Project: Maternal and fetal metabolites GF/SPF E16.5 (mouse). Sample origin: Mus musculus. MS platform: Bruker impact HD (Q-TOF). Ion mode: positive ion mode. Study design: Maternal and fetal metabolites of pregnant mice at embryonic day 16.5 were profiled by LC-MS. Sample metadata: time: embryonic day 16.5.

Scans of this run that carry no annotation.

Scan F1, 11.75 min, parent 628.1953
Ion m/z  RA %
223.0622  54
225.0412  21
299.0576  16
355.0679  46
356.0648  17
359.0272  20
371.1020  100
372.1041  24
373.0993  16
445.1155  17

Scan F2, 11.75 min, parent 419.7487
Ion m/z  RA %
85.1029  44
169.0098  46
184.0703  59
189.0029  99
225.0453  41
227.0242  50
249.0431  43
361.1664  100
362.1674  67
363.1673  45

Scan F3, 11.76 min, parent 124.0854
Ion m/z  RA %
81.0663  1
82.0429  4
115.9628  2
116.9687  2
124.0857  100

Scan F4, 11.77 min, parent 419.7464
Ion m/z  RA %
86.0963  41
166.9957  39
176.9979  52
181.0515  43
184.0690  100
185.0101  47
207.0625  41
292.1336  31
361.1683  66
363.1709  72

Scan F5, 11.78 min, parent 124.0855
Ion m/z  RA %
78.0303  3
80.0485  3
115.9583  3
116.9709  3
124.0856  100

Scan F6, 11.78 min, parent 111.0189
Ion m/z  RA %
78.9972  26
79.9956  7
83.9951  19
88.0028  81
97.0085  100
98.0109  10
100.0101  31
106.0122  19
107.0764  10
108.9172  5

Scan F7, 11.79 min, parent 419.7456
Ion m/z  RA %
86.0995  65
171.0337  47
181.0227  61
184.0722  100
207.0647  38
223.0259  61
229.0374  59
358.1623  71
361.1644  56
362.1702  55

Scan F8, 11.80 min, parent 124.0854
Ion m/z  RA %
97.0824  3
116.9746  2
124.0853  100

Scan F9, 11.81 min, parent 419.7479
Ion m/z  RA %
86.0976  100
124.9977  32
154.9825  33
163.0172  34
184.0736  37
203.0206  39
211.0161  37
359.1914  32
361.1663  91
363.1636  54

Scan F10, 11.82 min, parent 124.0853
Ion m/z  RA %
87.9369  2
115.9663  3
116.9700  2
124.0856  100

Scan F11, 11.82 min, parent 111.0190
Ion m/z  RA %
77.0789  12
78.9965  10
79.9955  9
88.0019  100
93.0014  10
97.0070  55
97.9984  8
100.0140  19
106.0118  10
107.0113  10

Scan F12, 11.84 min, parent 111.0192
Ion m/z  RA %
78.9332  18
78.9961  18
79.9963  17
88.0040  100
89.0000  14
92.0477  25
97.0099  39
98.0081  52
101.0091  17
106.0140  23

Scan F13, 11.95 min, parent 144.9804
Ion m/z  RA %
85.0372  8
117.9800  15
121.9648  100
123.9650  7
129.9713  16
131.9614  32
133.9566  10
144.9802  100

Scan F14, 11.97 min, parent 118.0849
Ion m/z  RA %
76.9280  6
102.9448  5
118.0847  100

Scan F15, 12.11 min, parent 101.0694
Ion m/z  RA %
84.9924  9
98.0066  23
101.0705  100

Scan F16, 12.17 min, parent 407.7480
Ion m/z  RA %
163.0136  93
167.0356  50
184.0752  49
193.0574  49
334.1748  53
337.1710  93
354.1994  83
377.2421  57
378.1729  56
407.7463  100

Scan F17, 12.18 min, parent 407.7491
Ion m/z  RA %
124.9954  61
174.9890  40
184.9874  68
233.0828  39
258.0048  48
288.1438  35
337.1535  77
339.1638  100
340.1636  54
407.7491  96

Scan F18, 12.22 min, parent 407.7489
Ion m/z  RA %
163.0150  34
181.0235  33
184.0655  31
185.0095  47
189.0043  31
199.0243  32
235.0344  28
337.1609  100
338.1655  29
339.1637  64

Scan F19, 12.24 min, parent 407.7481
Ion m/z  RA %
102.0437  18
167.0097  20
174.9923  18
184.0728  58
184.9815  32
334.1718  21
337.1635  100
338.1677  27
340.1718  25
407.7436  29

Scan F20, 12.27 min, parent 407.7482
Ion m/z  RA %
163.0130  50
181.0250  45
198.9988  28
201.0105  44
334.1697  36
337.1664  100
338.1677  75
339.1569  30
405.1603  29
407.7440  55

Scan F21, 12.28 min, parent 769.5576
Ion m/z  RA %
125.0005  13
146.9806  13
184.0729  100
627.5330  53
628.5331  28
629.5494  33
630.5633  10
758.5844  16
766.5610  9
769.5672  29

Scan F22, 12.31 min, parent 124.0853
Ion m/z  RA %
80.0448  2
124.0861  100

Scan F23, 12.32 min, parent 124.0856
Ion m/z  RA %
83.0546  2
115.9584  1
116.9697  2
124.0846  100

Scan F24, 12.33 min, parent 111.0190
Ion m/z  RA %
78.9990  47
88.0034  100
93.0005  15
97.0113  53
98.0054  12
100.0122  53
101.0068  16
106.0165  45
109.0178  55

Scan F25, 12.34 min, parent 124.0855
Ion m/z  RA %
83.0598  3
107.0584  2
116.9713  1
124.0849  100

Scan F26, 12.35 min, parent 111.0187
Ion m/z  RA %
78.9974  51
83.9973  11
88.0031  100
88.9992  12
97.0082  65
100.0111  49
106.0055  13
107.0054  10
107.8434  5
109.0155  10

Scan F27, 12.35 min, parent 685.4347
Ion m/z  RA %
118.0791  3
124.9982  3
170.0137  3
184.0722  26
264.2681  3
496.2600  5
683.4478  7
683.5048  4
683.6193  4
685.4378  100

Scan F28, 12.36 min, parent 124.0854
Ion m/z  RA %
82.0659  2
97.0786  3
107.0620  1
115.9612  2
124.0858  100

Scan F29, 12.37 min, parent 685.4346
Ion m/z  RA %
108.0845  3
124.9992  3
136.9754  2
153.1407  3
184.0721  22
287.2343  3
290.1518  3
664.4632  3
665.4624  3
685.4325  100

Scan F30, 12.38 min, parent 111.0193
Ion m/z  RA %
78.9997  22
88.0019  100
94.0639  19
97.0097  79
97.9997  17
100.0106  29
109.0180  20
